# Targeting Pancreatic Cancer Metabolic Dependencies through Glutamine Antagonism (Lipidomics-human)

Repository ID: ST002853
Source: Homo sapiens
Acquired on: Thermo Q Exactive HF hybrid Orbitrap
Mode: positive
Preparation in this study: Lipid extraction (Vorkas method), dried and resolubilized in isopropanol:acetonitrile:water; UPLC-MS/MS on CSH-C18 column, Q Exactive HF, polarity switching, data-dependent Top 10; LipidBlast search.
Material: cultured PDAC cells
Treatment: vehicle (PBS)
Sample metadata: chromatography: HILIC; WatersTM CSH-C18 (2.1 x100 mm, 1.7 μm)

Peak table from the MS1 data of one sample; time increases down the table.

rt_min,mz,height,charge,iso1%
9.60,282.002,3.6e4,-,-
9.60,252.049,2.5e4,-,-
9.60,380.112,2.4e4,-,-
9.60,146.081,2.1e4,-,-
9.60,292.029,1.9e4,-,-
9.62,134.118,5.9e4,-,-
9.62,145.986,5.5e4,-,-
9.62,77.769,5.3e4,-,-
9.65,229.079,6.8e4,-,-
9.67,102.092,1.2e5,-,-
9.67,165.114,4.1e4,-,-
9.67,138.055,3.1e4,-,-
9.67,146.081,2.2e4,-,-
9.67,123.092,1.9e4,-,-
9.69,156.075,6.8e4,-,-
9.69,164.067,4.4e4,-,-
9.69,197.165,4.4e4,-,-
9.69,371.113,4.0e4,-,-
9.69,207.639,3.3e4,-,-
9.69,203.956,2.9e4,-,-
9.69,140.021,2.6e4,-,-
9.69,261.121,2.2e4,-,-
9.71,166.980,1.4e5,-,-
9.71,344.090,9.3e4,-,-
9.71,163.054,7.0e4,-,-
9.71,233.063,5.6e4,-,-
9.71,103.039,4.5e4,-,-
9.71,258.120,4.5e4,-,-
9.71,121.477,4.2e4,-,-
9.71,240.108,3.6e4,-,-
9.71,77.748,3.3e4,-,-
9.74,102.092,1.1e5,-,-
9.74,171.149,9.6e4,-,-
9.74,163.110,8.2e4,-,-
9.74,291.021,8.0e4,-,-
9.74,123.955,7.7e4,-,-
9.74,213.016,6.4e4,-,-
9.74,166.098,5.1e4,-,-
9.74,256.980,4.1e4,-,-
9.74,103.956,3.7e4,-,-
9.74,234.997,2.9e4,-,-
9.74,163.153,2.9e4,-,-
9.74,140.011,2.5e4,-,-
9.74,145.014,2.4e4,-,-
9.74,150.078,2.0e4,-,-
9.76,98.985,1.6e5,-,-
9.76,164.995,6.7e4,-,-
9.76,173.021,5.4e4,-,-
9.76,121.475,5.0e4,-,-
9.76,147.984,2.3e4,-,-
9.76,163.077,2.0e4,-,-
9.76,234.998,1.9e4,-,-
9.78,121.521,5.0e4,-,-
9.78,167.061,4.8e4,-,-
9.78,121.499,2.5e4,-,-
9.78,265.144,2.0e4,-,-
9.80,203.103,6.9e4,-,-
9.80,136.950,3.3e4,-,-
9.80,236.897,1.9e4,-,-
9.82,277.089,1.3e5,1,10
9.82,282.119,8.5e4,-,-
9.82,137.984,7.2e4,-,-
9.82,202.922,6.6e4,-,-
9.82,171.960,4.4e4,-,-
9.82,213.123,3.9e4,-,-
9.82,255.072,3.5e4,-,-
9.82,262.129,2.7e4,-,-
9.82,218.048,2.4e4,-,-
9.82,121.454,2.4e4,-,-
9.85,162.075,1.5e5,-,-
9.85,96.958,7.5e4,-,-
9.85,304.937,2.0e4,-,-
9.87,130.933,2.5e4,-,-
9.87,203.000,2.3e4,-,-
9.87,203.172,2.0e4,-,-
9.89,172.121,1.3e5,2,12
9.89,162.929,7.7e4,-,-
9.89,276.051,7.3e4,-,-
9.89,212.041,5.8e4,-,-
9.89,144.928,3.9e4,-,-
9.89,175.108,3.7e4,-,-
9.89,192.979,3.6e4,-,-
9.91,343.233,9.6e4,1,15
9.91,146.165,8.1e4,-,-
9.91,219.027,3.7e4,-,-
9.91,244.166,2.1e4,-,-
9.91,203.276,1.8e4,-,-
9.94,339.086,6.3e4,1,11
9.94,303.110,5.0e4,-,-
9.94,337.089,4.8e4,-,-
9.94,121.520,2.6e4,-,-
9.94,322.106,2.5e4,-,-
9.94,214.960,2.5e4,-,-
9.94,305.108,2.5e4,-,-
9.94,122.027,2.2e4,-,-
9.96,149.027,1.6e5,1,3
9.96,301.113,5.8e4,-,-
9.96,172.067,5.6e4,-,-
9.96,210.018,2.0e4,-,-
9.96,140.002,1.8e4,-,-
9.96,101.072,1.8e4,-,-
9.96,203.106,1.8e4,-,-
9.99,160.108,1.4e5,-,-
9.99,224.113,5.7e4,-,-
9.99,182.948,4.8e4,-,-
10.01,180.951,5.9e4,-,-
10.01,155.950,1.8e4,-,-
10.03,170.093,1.1e5,-,-
10.03,212.039,8.4e4,-,-
10.03,284.197,5.3e4,-,-
10.03,296.021,2.0e4,-,-
10.06,110.060,3.5e4,-,-
10.06,312.953,2.2e4,-,-
10.06,362.101,1.9e4,-,-
10.08,180.087,5.4e4,-,-
10.08,121.519,2.7e4,-,-
10.08,240.142,2.6e4,-,-
10.08,289.049,2.6e4,-,-
10.08,174.033,2.3e4,-,-
10.08,109.082,2.1e4,-,-
10.10,85.029,8.0e4,-,-
10.10,82.946,4.6e4,-,-
10.10,168.069,4.3e4,-,-
10.10,145.050,2.5e4,-,-
10.10,98.072,2.5e4,-,-
10.10,127.039,2.5e4,-,-
10.10,137.046,1.8e4,-,-
10.13,80.949,1.4e5,-,-
10.13,247.079,1.1e5,1,11
10.13,212.152,9.9e4,-,-
10.13,214.943,5.3e4,-,-
10.13,198.098,3.1e4,-,-
10.13,121.520,2.6e4,-,-
10.13,231.875,2.5e4,-,-
10.15,175.913,3.9e4,-,-
10.15,300.165,3.0e4,-,-
10.15,233.872,2.8e4,-,-
10.15,190.848,2.4e4,-,-
10.15,384.149,1.8e4,-,-
10.17,100.076,1.0e5,-,-
10.17,286.115,2.5e4,-,-
10.17,222.098,1.8e4,-,-
10.20,212.039,1.1e5,1,8
10.20,212.150,9.4e4,-,-
10.20,207.098,5.8e4,-,-
10.20,242.123,5.6e4,-,-
10.20,173.916,4.4e4,-,-
10.20,171.065,3.5e4,-,-
10.20,313.983,3.4e4,-,-
10.20,168.961,2.8e4,-,-
10.20,302.071,2.4e4,-,-
10.20,391.960,2.2e4,-,-
10.20,230.113,1.9e4,-,-
10.20,81.034,1.8e4,-,-
10.23,127.123,1.5e5,1,4
10.23,115.958,1.3e5,-,-
10.23,168.077,1.2e5,-,-
10.23,308.091,8.8e4,-,-
10.23,147.023,8.4e4,-,-
10.23,111.045,5.9e4,-,-
10.23,287.060,4.3e4,-,-
10.23,174.995,4.2e4,-,-
10.23,184.074,3.6e4,-,-
10.23,117.955,2.9e4,-,-
10.23,340.047,2.9e4,-,-
10.23,338.050,2.6e4,-,-
10.23,179.041,2.5e4,-,-
10.23,713.066,2.4e4,-,-
10.23,170.958,2.1e4,-,-
10.23,77.770,2.1e4,-,-
10.23,177.044,2.0e4,-,-
10.23,715.063,1.9e4,-,-
10.25,292.103,1.1e5,1,10
10.25,304.086,4.4e4,-,-
10.25,165.076,3.9e4,-,-
10.25,216.940,3.3e4,-,-
10.25,209.988,2.6e4,-,-
10.25,87.045,2.2e4,-,-
10.25,355.171,1.9e4,-,-
10.27,129.055,6.3e4,-,-
10.27,198.124,5.1e4,-,-
10.27,83.050,4.0e4,-,-
10.27,147.065,2.8e4,-,-
10.30,114.055,6.0e4,-,-
10.30,268.104,4.8e4,-,-
10.30,69.034,2.6e4,-,-
10.30,199.181,2.5e4,-,-
10.30,192.845,2.0e4,-,-
10.32,212.040,9.8e4,-,-
10.32,212.152,8.6e4,1,9
10.32,132.066,7.3e4,-,-
10.32,332.095,6.6e4,-,-
10.32,332.117,3.3e4,-,-
10.32,309.042,2.7e4,-,-
10.34,349.117,1.5e5,1,11
10.34,338.341,1.3e5,-,-
10.34,224.212,5.6e4,1,18
10.34,226.180,3.1e4,-,-
10.34,354.077,1.9e4,-,-
10.37,90.056,2.8e4,-,-
10.43,333.569,7.1e4,2,23
10.43,666.131,5.2e4,1,24
10.45,252.144,1.6e5,-,-
10.45,97.029,9.7e4,-,-
10.45,247.140,6.9e4,-,-
10.45,121.520,2.6e4,-,-
10.45,140.959,1.8e4,-,-
10.48,284.197,6.1e4,-,-
10.48,212.151,5.8e4,-,-
10.48,180.951,5.5e4,-,-
10.48,182.948,5.4e4,-,-
10.48,116.002,3.8e4,-,-
10.48,234.998,2.5e4,-,-
10.48,155.950,2.2e4,-,-
10.48,256.980,2.2e4,-,-
10.52,236.150,5.2e4,2,28
10.52,157.029,2.0e4,-,-
10.54,137.984,7.2e4,-,-
10.54,202.922,7.0e4,-,-
10.54,337.090,5.9e4,1,12
10.54,207.098,5.3e4,-,-
10.54,136.950,3.2e4,-,-
10.54,359.240,3.1e4,1,23
10.54,130.933,3.0e4,-,-
10.54,121.521,2.5e4,-,-
10.54,77.769,2.2e4,-,-
10.54,212.986,2.1e4,-,-
10.54,304.937,2.1e4,-,-
10.57,301.113,8.7e4,1,10
10.57,162.929,8.3e4,-,-
10.57,171.960,4.9e4,-,-
10.57,203.956,2.6e4,-,-
10.57,236.897,2.4e4,-,-
10.59,96.958,8.4e4,-,-
10.59,339.086,8.4e4,1,12
10.59,305.108,3.3e4,-,-
10.61,122.082,1.3e5,-,-
10.61,161.092,7.0e4,-,-
10.61,245.053,6.0e4,-,-
10.61,144.928,3.0e4,-,-
10.63,181.029,2.0e4,-,-
10.68,123.041,1.3e5,-,-
10.68,198.005,3.4e4,-,-
10.68,375.198,2.0e4,-,-
10.68,140.002,1.9e4,-,-
10.68,180.979,1.8e4,-,-
10.70,263.074,9.8e4,-,-
10.70,219.987,3.2e4,-,-
10.70,198.097,2.0e4,-,-
10.73,120.089,1.5e5,-,-
10.73,284.080,1.1e5,-,-
10.73,244.079,3.8e4,-,-
10.73,239.031,3.3e4,-,-
10.73,375.187,2.1e4,-,-
10.75,121.477,9.7e4,-,-
10.75,336.097,9.4e4,-,-
10.75,370.052,9.3e4,-,-
10.75,219.134,7.9e4,-,-
10.75,180.045,6.3e4,-,-
10.75,546.182,2.8e4,-,-
10.75,364.269,1.8e4,-,-
10.78,299.052,9.3e4,-,-
10.78,98.984,7.2e4,-,-
10.78,440.092,4.3e4,-,-
10.78,305.069,4.3e4,-,-
10.78,418.110,4.1e4,-,-
10.78,426.047,3.7e4,-,-
10.78,104.126,3.1e4,-,-
10.78,85.029,2.2e4,-,-
10.80,121.520,1.4e5,-,-
10.80,77.748,1.3e5,-,-
10.80,280.178,1.0e5,-,-
10.80,121.499,1.0e5,-,-
10.80,97.077,1.0e5,-,-
10.80,251.124,9.2e4,-,-
10.80,230.045,9.2e4,-,-
10.80,211.144,8.9e4,-,-
10.80,415.114,7.9e4,-,-
10.80,102.074,7.5e4,-,-
10.80,74.073,7.3e4,-,-
10.80,77.737,6.2e4,-,-
10.80,98.061,6.1e4,-,-
10.80,77.780,5.4e4,-,-
10.80,155.013,4.6e4,-,-
10.80,77.747,4.4e4,-,-
10.80,125.102,4.1e4,-,-
10.80,240.100,3.9e4,-,-
10.80,183.194,3.8e4,-,-
10.80,556.155,3.5e4,-,-
10.80,93.041,3.3e4,-,-
10.80,121.509,3.2e4,-,-
10.80,384.065,3.1e4,-,-
10.80,180.003,2.8e4,-,-
10.80,89.055,2.2e4,-,-
10.80,349.067,2.2e4,-,-
10.80,67.191,2.1e4,-,-
10.83,121.477,1.5e5,-,-
10.83,361.087,1.5e5,-,-
10.83,421.131,1.4e5,-,-
10.83,277.083,1.4e5,2,17
10.83,491.178,1.3e5,1,16
10.83,77.771,1.2e5,-,-
10.83,349.073,1.2e5,1,11
10.83,396.128,1.1e5,-,-
10.83,491.077,6.1e4,-,-
10.83,515.212,5.4e4,-,-
10.83,77.760,4.8e4,-,-
10.83,240.065,4.7e4,-,-
10.83,71.074,4.0e4,-,-
10.83,203.171,3.8e4,-,-
10.83,198.043,3.8e4,-,-
10.83,385.154,3.6e4,-,-
10.83,345.078,3.5e4,-,-
10.83,169.040,3.4e4,-,-
10.83,189.018,3.4e4,-,-
10.83,469.197,3.3e4,-,-
10.83,216.226,3.3e4,-,-
10.83,286.564,3.0e4,-,-
10.83,174.087,2.9e4,-,-
10.83,97.028,2.8e4,-,-
10.83,77.805,2.4e4,-,-
10.83,248.170,2.4e4,-,-
10.83,71.073,2.3e4,-,-
10.83,77.715,2.1e4,-,-
10.83,106.062,2.1e4,-,-
10.83,103.087,2.1e4,-,-
10.83,77.775,2.1e4,-,-
10.83,121.482,2.0e4,-,-
10.86,121.521,1.7e5,-,-
10.86,121.499,1.3e5,-,-
10.86,77.772,1.1e5,-,-
10.86,280.008,1.0e5,-,-
10.86,196.040,1.0e5,-,-
10.86,98.985,1.0e5,-,-
10.86,74.049,9.2e4,-,-
10.86,212.039,8.8e4,-,-
10.86,77.737,8.5e4,-,-
10.86,102.037,8.5e4,-,-
10.86,121.063,8.0e4,-,-
10.86,257.128,8.0e4,-,-
10.86,283.110,7.8e4,-,-
10.86,121.543,7.8e4,-,-
10.86,74.072,6.7e4,-,-
10.86,170.058,6.5e4,-,-
10.86,347.603,6.0e4,-,-
10.86,104.088,4.8e4,-,-
10.86,212.149,4.6e4,-,-
10.86,125.051,4.3e4,-,-
10.86,391.284,4.1e4,-,-
10.86,485.824,3.7e4,-,-
10.86,166.062,3.7e4,-,-
10.86,194.096,3.6e4,-,-
10.86,121.433,3.6e4,-,-
10.86,77.776,3.6e4,-,-
10.86,121.504,3.1e4,-,-
10.86,419.062,3.1e4,-,-
10.86,121.533,3.0e4,-,-
10.86,257.961,2.8e4,-,-
10.86,121.472,2.7e4,-,-
10.86,77.774,2.6e4,-,-
10.86,332.453,2.5e4,-,-
10.86,217.106,2.3e4,-,-
10.86,77.742,2.3e4,-,-
10.86,277.070,2.1e4,-,-
10.86,274.071,2.0e4,-,-
10.86,77.744,1.9e4,-,-
10.88,686.097,1.5e5,1,20
10.88,121.455,8.5e4,-,-
10.88,124.073,8.2e4,-,-
10.88,77.772,8.0e4,-,-
10.88,77.782,7.6e4,-,-
10.88,102.074,6.9e4,-,-
10.88,102.034,5.9e4,-,-
10.88,77.726,4.2e4,-,-
10.88,199.039,3.4e4,-,-
10.88,401.139,3.1e4,-,-
10.88,411.064,3.1e4,-,-
10.88,93.473,3.1e4,-,-
10.88,213.094,2.9e4,-,-
10.88,77.794,2.7e4,-,-
10.88,140.011,2.5e4,-,-
10.88,77.736,2.4e4,-,-
10.88,121.485,2.4e4,-,-
10.88,86.964,2.4e4,-,-
10.88,683.089,2.0e4,-,-
10.88,352.072,1.9e4,-,-
10.90,121.477,1.6e5,-,-
10.90,220.081,1.1e5,-,-
10.90,77.771,8.8e4,-,-
10.90,524.057,8.5e4,-,-
10.90,77.781,8.0e4,-,-
10.90,257.205,4.8e4,-,-
10.90,133.107,4.5e4,-,-
10.90,121.510,4.1e4,-,-
10.90,259.020,4.0e4,-,-
10.90,708.079,3.6e4,-,-
10.90,123.080,3.4e4,-,-
10.90,77.766,3.1e4,-,-
10.90,263.074,3.1e4,-,-
10.90,123.031,2.4e4,-,-
